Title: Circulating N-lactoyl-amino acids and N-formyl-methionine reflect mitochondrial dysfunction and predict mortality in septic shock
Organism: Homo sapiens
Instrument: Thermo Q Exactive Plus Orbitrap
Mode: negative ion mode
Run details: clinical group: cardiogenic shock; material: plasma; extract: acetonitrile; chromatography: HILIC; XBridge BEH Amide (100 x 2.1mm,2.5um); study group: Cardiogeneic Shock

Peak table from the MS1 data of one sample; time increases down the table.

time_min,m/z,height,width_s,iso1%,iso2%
5.53,173.053,7.3e5,7,-,-
5.53,414.008,7.2e5,5,-,-
5.53,514.995,7.0e5,3,-,-
5.53,440.948,6.1e5,6,-,-
5.53,319.041,6.0e5,5,-,-
5.53,157.001,5.2e5,13,-,-
5.53,191.007,4.9e5,6,-,-
5.53,678.913,4.5e5,6,-,-
5.53,577.925,4.0e5,6,-,-
5.53,582.934,4.0e5,6,-,-
5.53,175.012,4.0e5,6,-,-
5.53,511.985,3.8e5,5,-,-
5.53,93.055,3.6e5,6,-,-
5.53,538.925,3.4e5,6,-,-
5.53,339.961,3.3e5,6,-,-
5.53,170.043,3.1e5,5,-,-
5.53,116.978,3.1e5,19,-,-
5.53,169.002,3.1e5,6,-,-
5.53,481.947,2.8e5,6,-,-
5.53,92.048,2.7e5,6,-,-
5.53,190.024,2.2e5,5,-,-
5.53,424.917,2.1e5,5,-,-
5.53,326.939,2.1e5,6,-,-
5.53,442.946,1.9e5,3,-,-
5.53,718.848,1.9e5,6,-,-
5.53,675.902,1.9e5,5,-,-
5.53,620.870,1.9e5,5,-,-
5.53,119.045,1.8e5,5,-,-
5.53,484.938,1.8e5,5,-,-
5.53,260.065,1.7e5,5,-,-
5.53,582.914,1.6e5,5,-,-
5.53,816.825,1.6e5,6,-,-
5.53,540.923,1.5e5,5,-,-
5.53,172.002,1.5e5,8,-,-
5.53,579.925,1.5e5,5,-,-
5.53,344.969,1.5e5,6,-,-
5.53,680.912,1.4e5,6,-,-
5.53,219.038,1.4e5,7,-,-
5.53,776.889,1.3e5,5,-,-
5.53,367.966,1.3e5,6,-,-
5.53,171.006,1.2e5,13,-,-
5.53,720.846,1.1e5,5,-,-
5.53,386.961,1.0e5,5,-,-
5.53,257.055,1.0e5,6,-,-
5.53,375.008,1.0e5,6,-,-
5.55,172.012,7.9e5,6,-,-
5.55,408.034,6.5e5,5,-,-
5.55,147.017,3.2e5,5,-,-
5.55,170.033,3.2e5,6,-,-
5.55,156.961,3.1e5,9,-,-
5.55,244.994,2.8e5,5,-,-
5.55,144.973,2.3e5,15,-,-
5.55,437.937,2.0e5,6,-,-
5.55,157.018,2.0e5,12,-,-
5.55,187.997,1.7e5,5,-,-
5.55,522.894,1.1e5,5,-,-
5.55,222.048,9.5e4,8,-,-
5.55,393.883,8.8e4,16,-,-
5.55,314.931,8.3e4,10,-,-
5.55,213.961,7.0e4,14,-,-
5.55,426.915,5.6e4,5,-,-
5.57,260.076,8.4e5,5,-,-
5.57,263.095,4.9e5,5,-,-
5.57,423.994,3.7e5,5,-,-
5.57,326.016,2.9e5,5,-,-
5.57,257.066,2.8e5,5,-,-
5.57,260.084,1.6e5,5,-,-
5.57,365.136,1.4e5,7,-,-
5.57,742.777,5.7e4,13,-,-
5.57,110.036,4.8e4,22,-,-
5.59,266.055,5.2e5,7,-,-
5.59,201.088,2.2e5,7,-,-
5.59,448.847,9.6e4,17,-,-
5.59,181.002,9.4e4,5,-,-
5.61,311.098,4.7e5,5,-,-
5.61,252.892,3.9e5,9,-,-
5.61,371.119,3.1e5,5,-,-
5.61,221.031,2.9e5,5,-,-
5.61,350.870,2.0e5,12,-,-
5.61,265.075,1.9e5,6,-,-
5.61,238.093,1.9e5,8,-,-
5.61,248.000,1.5e5,5,-,-
5.61,267.090,1.4e5,14,-,-
5.61,394.859,1.4e5,8,-,-
5.61,145.062,1.2e5,8,-,-
5.61,244.113,9.6e4,5,-,-
5.61,120.017,8.7e4,9,-,-
5.63,271.114,9.4e5,10,8,-
5.63,271.070,8.8e5,5,-,-
5.63,277.134,3.5e5,10,-,-
5.63,268.104,2.7e5,10,-,-
5.63,91.030,2.1e5,7,-,-
5.63,286.060,2.0e5,5,-,-
5.63,215.015,1.1e5,5,-,-
5.63,97.965,7.9e4,17,-,-
5.63,546.823,6.1e4,7,-,-
5.63,492.837,6.1e4,7,-,-
5.63,126.031,4.1e4,5,-,-
5.65,101.061,9.2e5,20,-,-
5.65,155.046,6.0e5,7,8,-
5.65,327.152,4.6e5,6,-,-
5.65,75.009,4.6e5,21,-,-
5.65,72.009,4.4e5,4,-,-
5.65,212.160,3.9e5,6,-,-
5.65,129.019,3.6e5,10,-,-
5.65,353.157,2.0e5,4,-,-
5.65,394.955,1.9e5,5,-,-
5.65,131.083,1.4e5,5,-,-
5.65,174.090,1.2e5,5,-,-
5.65,115.076,1.0e5,30,-,-
5.65,157.062,1.0e5,4,-,-
5.65,127.051,1.0e5,7,-,-
5.65,92.026,9.8e4,7,-,-
5.65,211.049,9.3e4,5,-,-
5.65,244.059,8.8e4,9,-,-
5.65,283.264,8.4e4,28,-,-
5.65,84.009,7.1e4,6,-,-
5.65,209.067,6.8e4,9,-,-
5.65,134.047,6.5e4,7,-,-
5.65,227.104,6.3e4,6,-,-
5.65,87.020,5.8e4,10,-,-
5.65,154.037,5.5e4,5,-,-
5.67,318.096,8.2e5,6,-,-
5.67,199.001,8.0e5,6,-,-
5.67,193.035,6.5e5,7,7,-
5.67,203.104,5.3e5,5,-,-
5.67,218.007,4.3e5,5,-,-
5.67,150.023,3.7e5,8,-,-
5.67,196.926,1.8e5,10,-,-
5.67,95.986,1.7e5,6,-,-
5.67,119.048,1.3e5,5,-,-
5.67,256.086,1.3e5,5,-,-
5.67,159.066,1.2e5,5,-,-
5.67,132.030,1.2e5,5,-,-
5.67,296.882,9.6e4,15,-,-
5.67,206.103,8.2e4,5,-,-
5.67,90.010,8.0e4,12,-,-
5.67,143.107,7.7e4,8,-,-
5.67,106.059,6.9e4,7,-,-
5.67,293.176,6.5e4,8,-,-
5.69,94.981,8.6e5,6,-,-
5.69,182.032,8.2e5,7,-,-
5.69,117.019,5.6e5,7,-,-
5.69,156.007,4.9e5,5,-,-
5.69,191.020,4.0e5,7,-,-
5.69,116.960,3.9e5,8,-,-
5.69,105.019,3.6e5,6,-,-
5.69,236.861,3.5e5,6,-,-
5.69,160.949,3.3e5,7,-,-
5.69,334.838,1.8e5,5,-,-
5.69,72.993,1.8e5,9,-,-
5.69,254.891,7.7e4,8,-,-
5.69,238.859,7.2e4,6,-,-
5.69,432.815,6.1e4,6,-,-
5.71,370.151,3.1e5,6,-,-
5.71,294.960,2.4e5,6,-,-
5.71,132.067,2.3e5,4,-,-
5.71,254.982,1.8e5,7,-,-
5.71,99.045,1.8e5,4,-,-
5.71,76.970,1.1e5,6,-,-
5.73,83.025,9.4e5,5,-,-
5.73,311.099,6.1e5,6,-,-
5.73,196.983,5.5e5,5,-,-
5.73,336.971,4.2e5,5,-,-
5.73,100.986,2.2e5,7,-,-
5.75,590.968,6.3e5,6,-,-
5.75,364.060,3.8e5,9,-,-
5.75,508.964,3.8e5,7,-,-
5.75,754.973,3.6e5,13,-,-
5.75,337.060,3.5e5,6,-,-
5.75,446.063,3.5e5,5,-,-
5.75,198.027,3.0e5,5,-,-
5.77,484.040,8.2e5,6,-,-
5.77,568.049,7.4e5,6,-,-
5.77,566.043,4.9e5,6,-,-
5.77,672.971,4.7e5,11,-,-
5.77,97.027,3.0e5,6,-,-
5.77,362.033,2.6e5,5,-,-
5.77,280.979,1.6e5,5,-,-
5.79,648.046,3.5e5,6,-,-
5.79,623.982,2.8e5,6,-,-
5.79,836.976,2.5e5,6,-,-
5.79,386.773,2.1e5,11,-,-
5.79,416.053,1.6e5,5,-,-
5.81,305.038,1.0e6,31,-,-
5.81,387.047,9.8e5,30,-,-
5.81,70.340,7.4e5,17,-,-
5.81,798.045,7.4e5,20,-,-
5.81,809.022,5.4e5,10,-,-
5.81,891.025,5.0e5,3,-,-
5.81,920.046,4.5e5,15,-,-
5.81,305.052,4.1e5,16,-,-
5.81,739.501,3.9e5,15,-,-
5.81,79.451,3.4e5,10,-,-
5.81,141.935,2.9e5,10,-,-
5.81,897.508,2.6e5,29,-,-
5.81,944.005,2.1e5,13,-,-
5.81,920.548,2.1e5,11,-,-
5.81,118.969,2.0e5,33,-,-
5.81,73.002,2.0e5,7,-,-
5.81,691.193,1.7e5,17,-,-
5.81,308.099,1.4e5,9,-,-
5.82,727.019,4.2e5,9,-,-
5.82,741.005,1.8e5,7,-,-
5.82,124.998,1.6e5,7,-,-
5.82,88.563,1.1e5,14,-,-
5.84,985.008,7.8e5,15,-,-
5.84,698.500,4.8e5,13,-,-
5.84,862.003,4.7e5,7,-,-
5.84,850.024,4.5e5,17,-,-
5.84,904.008,4.1e5,15,-,-
5.84,222.910,2.7e5,16,-,-
5.84,616.019,2.4e5,29,-,-
5.84,914.985,2.1e5,13,-,-
5.84,955.988,1.9e5,7,-,-
5.84,387.284,1.9e5,28,-,-
5.86,961.047,8.2e5,18,35,-
5.86,116.972,7.3e5,33,-,-
5.86,768.020,6.3e5,8,-,-
5.86,305.047,6.0e5,30,-,-
5.86,537.017,5.9e5,30,-,-
5.86,483.133,5.3e5,3,-,-
5.86,780.503,2.9e5,10,-,-
5.86,117.019,2.8e5,6,-,-
5.86,821.504,2.6e5,13,-,-
5.86,140.009,2.0e5,13,-,-
5.88,144.025,4.0e5,32,-,-
5.88,472.037,3.4e5,14,-,-
5.88,429.023,2.9e5,18,-,-
5.88,727.520,2.4e5,6,-,-
5.90,413.053,9.8e5,6,-,-
5.90,141.042,7.8e5,10,-,-
5.90,113.993,3.4e5,21,-,-
5.90,223.132,2.7e5,31,-,-
5.90,304.962,1.8e5,9,-,-
5.90,669.980,1.8e5,14,-,-
5.90,222.982,1.7e5,13,-,-
5.90,456.017,1.6e5,14,-,-
5.92,331.050,9.2e5,5,-,-
5.92,223.011,8.9e5,32,-,-
5.92,141.005,8.3e5,21,-,-
5.92,128.035,6.3e5,5,-,-
5.92,495.056,5.9e5,5,-,-
5.92,801.086,5.8e5,5,-,-
5.92,210.050,5.7e5,5,-,-
5.92,577.059,4.3e5,5,-,-
5.92,223.005,3.8e5,14,-,-
5.92,469.001,2.8e5,20,-,-
5.92,619.020,2.7e5,29,-,-
5.92,70.339,1.9e5,13,-,-
5.94,143.023,7.2e5,31,-,-
5.94,318.069,4.7e5,7,-,-
5.94,832.983,3.6e5,14,-,-
5.94,305.203,3.0e5,28,-,-
5.94,400.071,2.9e5,6,-,-
5.94,799.046,2.8e5,28,-,-
5.94,108.007,1.8e5,24,-,-
5.94,292.011,1.5e5,25,-,-
5.94,70.451,1.2e5,8,-,-
5.96,452.014,8.3e5,30,-,-
5.96,127.997,7.2e5,32,-,-
5.96,270.107,6.2e5,5,-,-
5.96,340.050,3.8e5,9,-,-
5.96,141.129,3.1e5,28,-,-
5.96,126.006,2.3e5,18,-,-
5.96,305.081,2.2e5,16,-,-
5.96,176.044,2.2e5,11,-,-
5.96,223.057,1.8e5,33,-,-
5.96,494.995,1.8e5,14,-,-
5.96,838.544,1.6e5,13,-,-
5.96,86.025,9.8e4,7,-,-
5.98,455.014,9.0e5,31,-,-
5.98,268.042,8.1e5,7,-,-
5.98,350.045,7.1e5,7,-,-
5.98,432.048,6.9e5,6,-,-
5.98,188.104,6.5e5,6,-,-
5.98,599.064,4.2e5,6,-,-
5.98,258.047,3.9e5,9,-,-
5.98,293.034,2.6e5,5,-,-
5.98,263.020,2.1e5,15,-,-
5.98,255.233,1.8e5,11,-,-
5.98,72.009,1.5e5,17,-,-
5.98,222.906,1.5e5,11,-,-
6.00,140.994,6.8e5,21,-,-
6.00,517.061,6.7e5,7,-,-
6.00,239.078,4.9e5,6,-,-
6.00,172.033,3.3e5,6,-,-
6.00,113.036,2.3e5,8,-,-
6.00,541.061,1.6e5,7,-,-
6.00,207.008,1.5e5,14,-,-
6.02,295.052,4.8e5,6,-,-
6.02,211.030,3.6e5,7,-,-
6.02,377.055,3.5e5,6,-,-
6.02,459.059,3.3e5,6,-,-
6.02,616.997,2.4e5,18,-,-
6.02,439.044,2.4e5,8,-,-
6.02,188.045,2.2e5,6,-,-
6.02,208.020,1.7e5,5,-,-
6.04,357.042,5.6e5,7,-,-
6.05,319.052,7.1e5,5,-,-
6.05,81.991,3.0e5,35,-,-
6.07,140.108,2.1e5,9,-,-
6.07,141.064,2.0e5,6,-,-
6.07,174.037,1.9e5,7,-,-
6.09,82.003,9.2e5,9,-,-
6.09,414.087,7.0e5,7,-,-
6.09,647.972,3.3e5,13,-,-
6.09,101.011,1.4e5,20,-,-
6.11,168.028,1.0e6,5,-,-
6.11,338.095,8.7e5,5,-,-
6.11,332.084,7.5e5,6,-,-
6.11,228.049,6.2e5,5,-,-
6.11,332.034,5.5e5,5,-,-
6.11,545.973,4.0e5,16,-,-
6.11,420.098,4.0e5,5,-,-
6.11,496.090,3.9e5,7,-,-
6.11,155.033,3.7e5,32,-,-
6.11,414.037,2.9e5,5,-,-
6.11,578.093,2.0e5,5,-,-
6.11,96.009,1.9e5,8,-,-
6.11,124.998,1.6e5,18,-,-
6.13,141.029,7.4e5,21,-,-
6.13,680.958,7.0e5,23,-,-
6.13,140.996,4.7e5,7,-,-
6.13,802.952,2.6e5,10,-,-
6.13,729.974,2.4e5,13,-,-
6.13,141.062,2.3e5,13,-,-
6.13,845.965,1.4e5,8,-,-
6.15,614.986,9.7e5,16,-,-
6.15,639.956,2.1e5,11,-,-
6.15,961.547,1.7e5,5,-,-
6.17,182.013,1.0e6,33,-,-
6.17,961.047,9.9e5,7,-,-
6.17,696.989,8.3e5,26,-,-
6.17,411.991,7.4e5,18,-,-
6.17,141.001,6.0e5,9,-,-
6.17,141.075,5.7e5,24,-,-
6.17,885.964,4.8e5,7,-,-
6.17,860.996,4.4e5,8,-,-
6.17,223.035,4.4e5,32,-,-
6.17,575.495,4.0e5,7,-,-
6.17,850.023,3.8e5,8,-,-
6.17,79.451,3.7e5,8,-,-
6.17,594.990,3.3e5,26,-,-
6.17,688.974,3.0e5,8,-,-
6.17,140.009,2.3e5,7,-,-
6.17,73.002,2.3e5,7,-,-
6.17,856.943,2.2e5,9,-,-
6.17,838.543,2.1e5,6,-,-
6.17,897.945,1.9e5,7,-,-
6.17,328.000,1.9e5,17,-,-
6.17,722.462,1.6e5,8,-,-
6.17,565.969,1.5e5,20,-,-
6.17,833.484,1.3e5,10,-,-
6.17,71.153,1.2e5,10,-,-
6.19,82.003,1.0e6,7,-,-
6.19,844.964,1.0e6,8,-,-
6.19,209.004,9.3e5,32,-,-
6.19,762.961,8.9e5,22,-,-
6.19,70.340,7.7e5,8,-,-
6.19,586.974,7.5e5,16,46,-
6.19,832.983,7.3e5,7,-,-
6.19,791.982,7.2e5,9,57,-
6.19,780.000,7.0e5,7,-,-
6.19,727.019,5.5e5,6,-,-
6.19,698.500,4.7e5,7,47,-
6.19,803.961,4.7e5,9,-,-
6.19,721.959,4.4e5,9,-,-
6.19,553.988,4.2e5,8,-,-
6.19,710.480,4.1e5,11,-,-
6.19,920.046,4.0e5,6,-,-
6.19,635.991,3.5e5,11,60,-
6.19,821.504,3.4e5,8,-,-
6.19,966.959,2.7e5,9,-,-
6.19,774.941,2.2e5,10,-,-
6.19,141.052,2.0e5,30,-,-
6.19,756.039,2.0e5,5,-,-
6.19,140.897,1.9e5,8,-,-
6.19,117.259,1.8e5,29,-,-
6.19,362.982,1.7e5,30,-,-
6.19,222.983,1.7e5,15,-,-
6.19,82.114,1.7e5,6,-,-
6.19,815.943,1.7e5,11,-,-
6.19,512.987,1.6e5,10,-,-
6.19,91.225,1.1e5,6,-,-
6.21,750.980,9.6e5,9,46,-
6.21,533.993,6.8e5,7,-,-
6.21,657.498,6.7e5,7,-,-
6.21,778.992,6.0e5,10,-,-
6.21,862.001,5.9e5,5,-,-
6.21,809.022,4.9e5,6,-,-
6.21,873.984,4.7e5,8,-,-
6.21,76.257,4.6e5,31,-,-
6.21,739.501,4.5e5,5,-,-
6.21,891.025,4.2e5,6,-,-
6.21,553.013,3.6e5,30,-,-
6.21,944.006,3.1e5,8,-,-
6.21,96.759,2.9e5,30,-,-
6.21,884.956,2.9e5,9,-,-
6.21,183.013,2.8e5,29,-,-
